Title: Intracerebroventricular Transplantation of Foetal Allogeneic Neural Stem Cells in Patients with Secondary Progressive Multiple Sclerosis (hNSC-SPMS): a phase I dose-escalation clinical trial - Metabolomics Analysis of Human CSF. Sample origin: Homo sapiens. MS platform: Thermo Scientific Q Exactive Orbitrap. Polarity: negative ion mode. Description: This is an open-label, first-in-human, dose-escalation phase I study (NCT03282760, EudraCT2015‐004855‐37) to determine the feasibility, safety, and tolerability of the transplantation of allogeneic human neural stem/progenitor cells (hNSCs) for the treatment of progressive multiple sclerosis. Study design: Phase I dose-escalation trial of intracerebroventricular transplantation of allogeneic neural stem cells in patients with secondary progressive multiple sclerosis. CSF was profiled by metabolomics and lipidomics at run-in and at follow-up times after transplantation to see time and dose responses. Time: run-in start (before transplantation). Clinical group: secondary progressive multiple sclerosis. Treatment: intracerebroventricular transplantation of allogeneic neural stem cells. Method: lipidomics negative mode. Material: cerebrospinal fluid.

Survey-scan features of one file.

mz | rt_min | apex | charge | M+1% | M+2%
453.0373 | 3.02 | 6.1e4 | - | - | -
1148.2757 | 3.02 | 6.1e4 | 1 | 80 | 86
725.1256 | 3.02 | 5.9e4 | 1 | 53 | -
699.1490 | 3.02 | 5.7e4 | - | - | -
681.1490 | 3.02 | 4.9e4 | - | - | -
693.1233 | 3.02 | 4.9e4 | - | - | -
682.1500 | 3.02 | 4.3e4 | - | - | -
563.1303 | 3.02 | 4.1e4 | - | - | -
317.0187 | 3.02 | 3.6e4 | - | - | -
193.0977 | 3.02 | 3.0e4 | - | - | -
433.0666 | 3.02 | 2.6e4 | - | - | -
192.1138 | 3.02 | 2.6e4 | - | - | -
657.1408 | 3.04 | 1.0e5 | - | - | -
167.0439 | 3.04 | 9.8e4 | - | - | -
658.1406 | 3.04 | 8.1e4 | - | - | -
389.0945 | 3.04 | 7.8e4 | - | - | -
659.1368 | 3.04 | 6.3e4 | - | - | -
584.0479 | 3.04 | 6.2e4 | - | - | -
397.3322 | 3.04 | 5.8e4 | - | - | -
700.1484 | 3.04 | 4.2e4 | - | - | -
1207.2519 | 3.04 | 4.1e4 | 1 | 98 | 90
885.1137 | 3.04 | 4.0e4 | - | - | -
207.0872 | 3.04 | 3.7e4 | - | - | -
211.1448 | 3.04 | 3.5e4 | - | - | -
505.1061 | 3.04 | 2.8e4 | - | - | -
739.0454 | 3.04 | 2.6e4 | - | - | -
152.0049 | 3.04 | 2.5e4 | - | - | -
193.0350 | 3.04 | 2.3e4 | - | - | -
539.0925 | 3.05 | 8.4e4 | 1 | 53 | 30
717.1049 | 3.05 | 7.7e4 | 1 | 48 | -
831.0831 | 3.05 | 6.4e4 | - | - | -
1345.2063 | 3.05 | 6.4e4 | - | - | -
492.9961 | 3.05 | 5.0e4 | - | - | -
168.0363 | 3.05 | 4.6e4 | - | - | -
1267.2281 | 3.05 | 4.1e4 | - | - | -
884.1133 | 3.05 | 4.1e4 | - | - | -
190.0979 | 3.05 | 3.5e4 | - | - | -
832.0830 | 3.06 | 6.9e4 | - | - | -
491.9983 | 3.06 | 6.3e4 | - | - | -
195.1134 | 3.06 | 4.6e4 | - | - | -
297.2798 | 3.06 | 4.0e4 | - | - | -
248.1406 | 3.06 | 2.9e4 | - | - | -
631.0781 | 3.06 | 2.1e4 | - | - | -
755.1326 | 3.07 | 1.0e5 | 1 | 59 | 38
684.1737 | 3.07 | 9.2e4 | - | - | -
283.1665 | 3.08 | 8.9e4 | - | - | -
580.0706 | 3.08 | 4.5e4 | - | - | -
460.0779 | 3.08 | 2.4e4 | - | - | -
656.1599 | 3.08 | 2.3e4 | - | - | -
167.0898 | 3.09 | 2.1e4 | - | - | -
241.1558 | 3.09 | 2.0e4 | - | - | -
284.1619 | 3.09 | 1.8e4 | - | - | -
269.1510 | 3.10 | 4.5e4 | - | - | -
715.1262 | 3.11 | 4.1e4 | 1 | 70 | 59
411.3482 | 3.11 | 3.6e4 | - | - | -
317.0371 | 3.11 | 1.8e4 | - | - | -
327.0941 | 3.12 | 2.7e4 | - | - | -
646.1314 | 3.12 | 2.1e4 | - | - | -
835.1326 | 3.12 | 1.5e4 | - | - | -
721.1274 | 3.13 | 7.4e4 | 1 | 70 | 88
387.0611 | 3.13 | 3.0e4 | - | - | -
685.1489 | 3.13 | 2.7e4 | - | - | -
802.1232 | 3.13 | 2.0e4 | - | - | -
161.0711 | 3.13 | 1.7e4 | - | - | -
173.1174 | 3.13 | 1.4e4 | - | - | -
748.1393 | 3.13 | 1.0e5 | 1 | 58 | -
463.0605 | 3.13 | 3.1e4 | - | - | -
751.1452 | 3.13 | 2.5e4 | - | - | -
663.1229 | 3.13 | 1.9e4 | - | - | -
227.0288 | 3.13 | 1.6e4 | - | - | -
869.1671 | 3.13 | 1.5e4 | - | - | -
661.1260 | 3.14 | 2.5e4 | - | - | -
954.1230 | 3.14 | 1.8e4 | 1 | 92 | -
625.1489 | 3.15 | 6.9e4 | 1 | 51 | 35
688.1456 | 3.15 | 2.6e4 | - | - | -
524.1125 | 3.15 | 1.8e4 | - | - | -
657.1579 | 3.15 | 1.6e4 | - | - | -
211.0635 | 3.15 | 1.4e4 | - | - | -
728.1092 | 3.15 | 1.3e4 | - | - | -
579.0701 | 3.15 | 7.6e4 | - | - | -
859.0918 | 3.15 | 6.8e4 | - | - | -
669.1751 | 3.15 | 3.3e4 | 1 | 69 | -
922.1341 | 3.15 | 2.1e4 | 1 | 74 | -
641.0148 | 3.15 | 1.4e4 | - | - | -
223.1199 | 3.15 | 1.4e4 | - | - | -
337.3116 | 3.16 | 7.7e4 | 1 | 22 | -
801.1244 | 3.16 | 5.0e4 | - | - | -
581.0689 | 3.16 | 2.6e4 | - | - | -
921.1333 | 3.16 | 1.8e4 | - | - | -
207.0874 | 3.16 | 1.4e4 | - | - | -
862.0901 | 3.16 | 1.2e4 | - | - | -
183.0768 | 3.16 | 1.2e4 | - | - | -
824.1466 | 3.17 | 9.5e4 | 1 | 68 | 56
761.1503 | 3.17 | 3.9e4 | 1 | 58 | 46
194.0929 | 3.17 | 1.5e4 | - | - | -
825.1126 | 3.17 | 1.4e4 | - | - | -
425.3636 | 3.18 | 4.8e4 | 1 | 31 | -
164.0708 | 3.18 | 1.4e4 | - | - | -
317.0370 | 3.18 | 1.3e4 | - | - | -
235.1450 | 3.18 | 1.2e4 | - | - | -
182.1179 | 3.18 | 1.1e4 | - | - | -
953.1232 | 3.19 | 2.4e4 | - | - | -
714.0539 | 3.19 | 1.6e4 | - | - | -
150.0550 | 3.19 | 1.3e4 | - | - | -
242.0606 | 3.19 | 1.3e4 | - | - | -
135.0552 | 3.19 | 1.3e4 | - | - | -
653.1438 | 3.19 | 1.7e4 | - | - | -
735.0640 | 3.19 | 1.3e4 | - | - | -
267.1355 | 3.19 | 1.2e4 | - | - | -
639.1283 | 3.19 | 1.2e4 | - | - | -
288.1819 | 3.20 | 1.8e4 | - | - | -
669.1421 | 3.20 | 1.6e4 | - | - | -
789.1456 | 3.21 | 7.1e4 | 1 | 77 | 66
655.0903 | 3.21 | 3.5e4 | - | - | -
325.3113 | 3.21 | 2.9e4 | - | - | -
226.1445 | 3.21 | 2.8e4 | - | - | -
147.0553 | 3.21 | 1.4e4 | - | - | -
240.1606 | 3.21 | 1.0e4 | - | - | -
160.0969 | 3.21 | 1.0e4 | - | - | -
860.0914 | 3.22 | 4.8e4 | 1 | 56 | -
255.1350 | 3.22 | 2.4e4 | - | - | -
208.1086 | 3.22 | 1.8e4 | - | - | -
875.1449 | 3.22 | 1.5e4 | - | - | -
226.1082 | 3.22 | 1.2e4 | - | - | -
224.0322 | 3.23 | 7.1e4 | - | - | -
857.0940 | 3.23 | 7.0e4 | 1 | 76 | -
894.2059 | 3.23 | 3.2e4 | 1 | 71 | 70
439.3792 | 3.23 | 2.7e4 | - | - | -
878.2159 | 3.23 | 1.9e4 | 1 | 84 | -
784.1120 | 3.23 | 1.5e4 | - | - | -
194.1181 | 3.23 | 1.3e4 | - | - | -
838.1623 | 3.23 | 1.2e4 | - | - | -
780.1173 | 3.23 | 6.1e4 | - | - | -
782.1152 | 3.23 | 4.7e4 | - | - | -
827.1735 | 3.23 | 2.4e4 | 1 | 73 | 74
243.9531 | 3.23 | 2.1e4 | - | - | -
877.2159 | 3.23 | 2.0e4 | - | - | -
929.1332 | 3.24 | 2.5e4 | 1 | 71 | 107
713.0530 | 3.24 | 2.4e4 | - | - | -
867.1872 | 3.24 | 2.3e4 | 1 | 78 | 87
224.1287 | 3.24 | 2.2e4 | - | - | -
175.0869 | 3.24 | 1.3e4 | - | - | -
715.0521 | 3.24 | 1.3e4 | - | - | -
132.0442 | 3.24 | 9.1e3 | - | - | -
957.1542 | 3.25 | 4.7e4 | 1 | 78 | 43
239.1402 | 3.25 | 2.2e4 | - | - | -
259.1219 | 3.25 | 1.3e4 | - | - | -
877.1449 | 3.25 | 1.3e4 | - | - | -
956.1548 | 3.25 | 4.3e4 | - | - | -
177.1026 | 3.26 | 1.9e4 | - | - | -
876.1461 | 3.26 | 1.4e4 | - | - | -
376.9876 | 3.26 | 1.3e4 | - | - | -
152.0819 | 3.26 | 1.2e4 | - | - | -
284.0306 | 3.26 | 1.1e4 | - | - | -
250.1561 | 3.27 | 1.6e4 | - | - | -
285.0266 | 3.27 | 1.5e4 | - | - | -
229.1443 | 3.27 | 1.1e4 | - | - | -
205.0977 | 3.27 | 1.4e4 | - | - | -
299.0510 | 3.27 | 1.3e4 | - | - | -
304.9793 | 3.27 | 1.2e4 | - | - | -
475.3836 | 3.27 | 9.9e3 | - | - | -
779.1166 | 3.28 | 9.7e4 | - | - | -
781.1150 | 3.28 | 8.6e4 | - | - | -
343.0374 | 3.28 | 8.5e4 | - | - | -
783.1131 | 3.28 | 3.2e4 | - | - | -
234.1248 | 3.28 | 1.6e4 | - | - | -
646.1319 | 3.28 | 1.2e4 | - | - | -
231.1430 | 3.28 | 1.1e4 | - | - | -
269.0133 | 3.29 | 3.2e4 | - | - | -
265.1560 | 3.29 | 1.5e4 | - | - | -
200.1733 | 3.29 | 1.1e4 | - | - | -
341.2083 | 3.29 | 1.1e4 | - | - | -
453.3950 | 3.29 | 1.9e4 | - | - | -
177.9674 | 3.29 | 1.3e4 | - | - | -
196.0974 | 3.29 | 1.3e4 | - | - | -
339.3270 | 3.30 | 7.3e4 | 1 | 27 | -
283.0289 | 3.30 | 6.7e4 | - | - | -
150.0663 | 3.30 | 5.8e4 | - | - | -
220.1091 | 3.30 | 1.5e4 | - | - | -
127.0865 | 3.30 | 1.5e4 | - | - | -
199.1084 | 3.30 | 1.4e4 | - | - | -
733.1754 | 3.30 | 1.4e4 | - | - | -
243.0534 | 3.30 | 1.3e4 | - | - | -
125.0708 | 3.30 | 1.3e4 | - | - | -
147.0553 | 3.30 | 1.1e4 | - | - | -
281.1510 | 3.30 | 9.1e3 | - | - | -
729.1786 | 3.31 | 8.8e4 | - | - | -
730.1786 | 3.31 | 7.6e4 | 1 | 69 | -
222.6783 | 3.31 | 1.9e4 | - | - | -
315.0063 | 3.31 | 1.8e4 | - | - | -
365.0320 | 3.31 | 1.4e4 | - | - | -
142.0863 | 3.31 | 9.9e3 | - | - | -
379.0040 | 3.32 | 1.8e4 | - | - | -
235.9789 | 3.32 | 1.1e4 | - | - | -
156.9801 | 3.32 | 1.0e4 | - | - | -
225.1857 | 3.32 | 9.0e3 | - | - | -
746.1692 | 3.32 | 1.1e5 | 1 | 75 | 65
653.1439 | 3.32 | 1.7e4 | - | - | -
767.2064 | 3.32 | 1.7e4 | - | - | -
563.1302 | 3.32 | 1.4e4 | - | - | -
203.0591 | 3.32 | 1.2e4 | - | - | -
359.0152 | 3.33 | 8.8e4 | - | - | -
210.1244 | 3.33 | 1.9e4 | - | - | -
376.9878 | 3.33 | 1.4e4 | - | - | -
209.0929 | 3.33 | 1.3e4 | - | - | -
254.9975 | 3.33 | 1.3e4 | - | - | -
213.1241 | 3.33 | 1.3e4 | - | - | -
255.1717 | 3.33 | 1.2e4 | - | - | -
441.0179 | 3.34 | 1.3e4 | - | - | -
223.1084 | 3.34 | 1.3e4 | - | - | -
353.3430 | 3.34 | 4.5e4 | 1 | 28 | -
329.0218 | 3.34 | 4.2e4 | - | - | -
533.3524 | 3.34 | 4.1e4 | - | - | -
563.4688 | 3.34 | 4.0e4 | 1 | 33 | -
227.1400 | 3.34 | 1.5e4 | - | - | -
237.1243 | 3.34 | 1.4e4 | - | - | -
166.0977 | 3.34 | 1.4e4 | - | - | -
159.0766 | 3.34 | 1.0e4 | - | - | -
250.1450 | 3.34 | 9.8e3 | - | - | -
293.1795 | 3.34 | 8.5e3 | - | - | -
238.9898 | 3.35 | 3.3e4 | - | - | -
172.9934 | 3.35 | 3.1e4 | - | - | -
188.0097 | 3.35 | 2.6e4 | - | - | -
524.1121 | 3.35 | 1.7e4 | - | - | -
206.0931 | 3.35 | 1.5e4 | - | - | -
242.1398 | 3.35 | 1.3e4 | - | - | -
214.1891 | 3.35 | 1.1e4 | - | - | -
467.4104 | 3.35 | 1.1e4 | - | - | -
173.0812 | 3.35 | 1.0e4 | - | - | -
132.0443 | 3.35 | 9.4e3 | - | - | -
167.1181 | 3.35 | 8.5e3 | - | - | -
148.0758 | 3.36 | 5.1e4 | - | - | -
159.0140 | 3.36 | 3.0e4 | - | - | -
231.0903 | 3.36 | 1.4e4 | - | - | -
815.1800 | 3.36 | 1.2e4 | - | - | -
192.1024 | 3.36 | 1.1e4 | - | - | -
816.1794 | 3.36 | 1.1e4 | - | - | -
188.9712 | 3.37 | 2.4e4 | - | - | -
833.1909 | 3.37 | 2.2e4 | 1 | 80 | 72
869.1669 | 3.37 | 2.2e4 | 1 | 79 | 97
896.1909 | 3.37 | 2.1e4 | 1 | 73 | 63
816.5763 | 3.37 | 1.8e4 | 1 | 69 | -
840.5770 | 3.37 | 1.7e4 | - | - | -
187.0456 | 3.37 | 1.2e4 | - | - | -
189.1027 | 3.37 | 1.0e4 | - | - | -
344.9993 | 3.38 | 4.8e4 | 1 | 21 | -
299.0066 | 3.38 | 3.0e4 | - | - | -
330.9837 | 3.38 | 1.7e4 | - | - | -
361.0124 | 3.38 | 1.4e4 | - | - | -
267.1355 | 3.38 | 1.1e4 | - | - | -
143.0815 | 3.38 | 1.1e4 | - | - | -
224.9738 | 3.38 | 1.0e4 | - | - | -
327.1929 | 3.38 | 9.0e3 | - | - | -
337.2365 | 3.38 | 2.1e4 | - | - | -
318.9943 | 3.38 | 1.6e4 | - | - | -
501.0879 | 3.38 | 1.4e4 | - | - | -
182.1179 | 3.38 | 1.1e4 | - | - | -
280.1670 | 3.38 | 1.0e4 | - | - | -
131.0603 | 3.38 | 8.1e3 | - | - | -
649.5535 | 3.39 | 1.4e4 | - | - | -
191.9833 | 3.39 | 1.3e4 | - | - | -
184.1337 | 3.39 | 1.1e4 | - | - | -
320.9550 | 3.39 | 1.0e4 | - | - | -
321.0504 | 3.39 | 1.0e4 | - | - | -
425.2766 | 3.39 | 9.5e3 | - | - | -
286.2028 | 3.39 | 8.1e3 | - | - | -
189.0068 | 3.40 | 3.2e4 | - | - | -
386.9835 | 3.40 | 1.0e4 | - | - | -
264.1719 | 3.40 | 9.9e3 | - | - | -
194.9812 | 3.40 | 2.7e4 | - | - | -
200.1287 | 3.40 | 1.4e4 | - | - | -
196.1086 | 3.40 | 1.1e4 | - | - | -
510.1192 | 3.40 | 9.9e3 | - | - | -
412.1617 | 3.40 | 8.9e3 | - | - | -
367.3584 | 3.41 | 7.2e4 | 1 | 25 | -
237.9922 | 3.41 | 2.7e4 | - | - | -
425.0540 | 3.41 | 9.3e3 | - | - | -
236.9772 | 3.41 | 9.0e3 | - | - | -
534.3547 | 3.42 | 1.7e4 | - | - | -
284.9908 | 3.42 | 1.6e4 | - | - | -
330.0233 | 3.42 | 1.3e4 | - | - | -
647.1301 | 3.42 | 1.2e4 | - | - | -
207.1134 | 3.42 | 3.2e4 | - | - | -
344.0388 | 3.42 | 2.8e4 | - | - | -
360.0173 | 3.42 | 1.9e4 | - | - | -
270.2158 | 3.42 | 1.5e4 | - | - | -
203.9903 | 3.42 | 1.2e4 | - | - | -
233.1295 | 3.42 | 1.1e4 | - | - | -
804.5772 | 3.42 | 1.0e4 | - | - | -
305.2160 | 3.42 | 8.8e3 | - | - | -
243.1351 | 3.42 | 8.7e3 | - | - | -
214.1891 | 3.42 | 8.6e3 | - | - | -
818.5927 | 3.43 | 5.2e4 | 1 | 58 | -
331.0193 | 3.43 | 1.3e4 | - | - | -
663.5693 | 3.43 | 1.2e4 | - | - | -
180.0771 | 3.43 | 1.1e4 | - | - | -
448.0833 | 3.43 | 9.3e3 | - | - | -
267.1717 | 3.44 | 1.6e4 | - | - | -
231.1431 | 3.44 | 1.1e4 | - | - | -
205.9974 | 3.44 | 9.3e3 | - | - | -
281.1510 | 3.44 | 8.8e3 | - | - | -
346.9970 | 3.44 | 7.6e3 | - | - | -
534.4093 | 3.44 | 1.0e5 | - | - | -
222.9768 | 3.44 | 4.7e4 | - | - | -
381.3741 | 3.44 | 3.1e4 | - | - | -
520.3937 | 3.44 | 2.5e4 | - | - | -
185.0925 | 3.44 | 1.5e4 | - | - | -
360.9770 | 3.44 | 1.4e4 | - | - | -
364.9886 | 3.44 | 1.3e4 | - | - | -
245.1508 | 3.44 | 1.1e4 | - | - | -
199.0457 | 3.45 | 1.3e4 | - | - | -
241.1193 | 3.45 | 1.2e4 | - | - | -
475.3832 | 3.45 | 1.2e4 | - | - | -
222.6786 | 3.45 | 1.2e4 | - | - | -
245.1061 | 3.45 | 1.1e4 | - | - | -
240.1607 | 3.45 | 1.0e4 | - | - | -
205.1593 | 3.46 | 1.0e4 | - | - | -
131.0702 | 3.46 | 9.8e3 | - | - | -
218.9989 | 3.46 | 9.6e3 | - | - | -
238.1560 | 3.46 | 9.2e3 | - | - | -
474.3880 | 3.47 | 7.7e4 | - | - | -
224.0322 | 3.47 | 5.4e4 | - | - | -
237.0288 | 3.47 | 2.3e4 | - | - | -
535.4092 | 3.47 | 1.9e4 | - | - | -
174.9539 | 3.47 | 1.6e4 | - | - | -
254.9485 | 3.47 | 1.5e4 | - | - | -
232.1553 | 3.47 | 8.8e3 | - | - | -
674.1291 | 3.47 | 8.8e3 | - | - | -
171.1212 | 3.47 | 8.8e3 | - | - | -
214.1083 | 3.47 | 8.6e3 | - | - | -
519.3911 | 3.48 | 6.1e4 | - | - | -
233.1544 | 3.48 | 9.9e3 | - | - | -
594.3758 | 3.49 | 1.9e4 | - | - | -
244.1555 | 3.49 | 1.4e4 | - | - | -
160.0970 | 3.49 | 1.1e4 | - | - | -
507.0853 | 3.49 | 7.9e3 | - | - | -
395.3896 | 3.50 | 2.3e4 | - | - | -
221.0490 | 3.50 | 9.2e3 | - | - | -
345.0343 | 3.51 | 2.8e4 | - | - | -
374.9925 | 3.51 | 2.4e4 | - | - | -
655.5526 | 3.51 | 1.1e4 | - | - | -
236.9772 | 3.51 | 1.0e4 | - | - | -
341.2083 | 3.51 | 9.6e3 | - | - | -
593.3736 | 3.51 | 3.7e4 | - | - | -
199.0973 | 3.51 | 9.2e3 | - | - | -
597.1004 | 3.51 | 9.0e3 | - | - | -
218.0427 | 3.52 | 1.3e4 | - | - | -
208.9499 | 3.53 | 1.2e4 | - | - | -
327.1929 | 3.53 | 1.1e4 | - | - | -
245.8950 | 3.53 | 9.9e3 | - | - | -
272.1507 | 3.53 | 1.5e4 | - | - | -
361.9898 | 3.53 | 1.2e4 | - | - | -
198.1243 | 3.53 | 1.2e4 | - | - | -
182.0928 | 3.53 | 1.1e4 | - | - | -
247.0137 | 3.53 | 1.0e4 | - | - | -
204.1236 | 3.53 | 8.7e3 | - | - | -
243.1351 | 3.54 | 9.2e3 | - | - | -
395.0692 | 3.54 | 7.7e3 | - | - | -
159.1018 | 3.55 | 1.1e4 | - | - | -
164.9620 | 3.55 | 1.1e4 | - | - | -
376.9879 | 3.55 | 8.2e3 | - | - | -
280.1670 | 3.55 | 8.2e3 | - | - | -
237.0649 | 3.55 | 7.8e3 | - | - | -
208.0975 | 3.56 | 9.7e3 | - | - | -
346.0123 | 3.56 | 6.9e3 | - | - | -
320.9549 | 3.56 | 1.1e4 | - | - | -
202.1443 | 3.56 | 9.4e3 | - | - | -
189.1027 | 3.56 | 9.1e3 | - | - | -
171.1131 | 3.57 | 3.2e4 | - | - | -
596.1016 | 3.57 | 1.2e4 | - | - | -
285.2710 | 3.57 | 1.2e4 | - | - | -
231.0904 | 3.57 | 1.1e4 | - | - | -
145.0859 | 3.57 | 9.7e3 | - | - | -
719.3439 | 3.57 | 8.2e3 | - | - | -
174.0012 | 3.58 | 2.2e4 | - | - | -
548.4249 | 3.58 | 1.5e4 | - | - | -
270.2524 | 3.58 | 1.2e4 | - | - | -
365.1642 | 3.58 | 1.1e4 | - | - | -
431.0333 | 3.58 | 9.8e3 | - | - | -
212.9475 | 3.58 | 1.3e4 | - | - | -
279.0396 | 3.58 | 1.1e4 | - | - | -
394.9817 | 3.58 | 9.5e3 | - | - | -
203.0592 | 3.58 | 9.1e3 | - | - | -
309.1745 | 3.58 | 8.3e3 | - | - | -
169.0861 | 3.59 | 1.2e4 | - | - | -
747.1370 | 3.59 | 7.9e3 | - | - | -
216.8803 | 3.61 | 1.1e4 | - | - | -
220.0138 | 3.62 | 9.1e3 | - | - | -
221.0488 | 3.62 | 8.9e3 | - | - | -
201.1128 | 3.62 | 8.6e3 | - | - | -
187.0456 | 3.62 | 7.8e3 | - | - | -
311.0997 | 3.62 | 7.5e3 | - | - | -
159.1017 | 3.63 | 8.7e3 | - | - | -
240.1607 | 3.63 | 8.2e3 | - | - | -
195.0771 | 3.64 | 1.0e4 | - | - | -
205.1593 | 3.64 | 1.0e4 | - | - | -
148.0506 | 3.64 | 9.8e3 | - | - | -
238.1448 | 3.64 | 9.5e3 | - | - | -
142.0498 | 3.64 | 8.1e3 | - | - | -
617.4829 | 3.65 | 5.4e4 | 1 | 53 | -
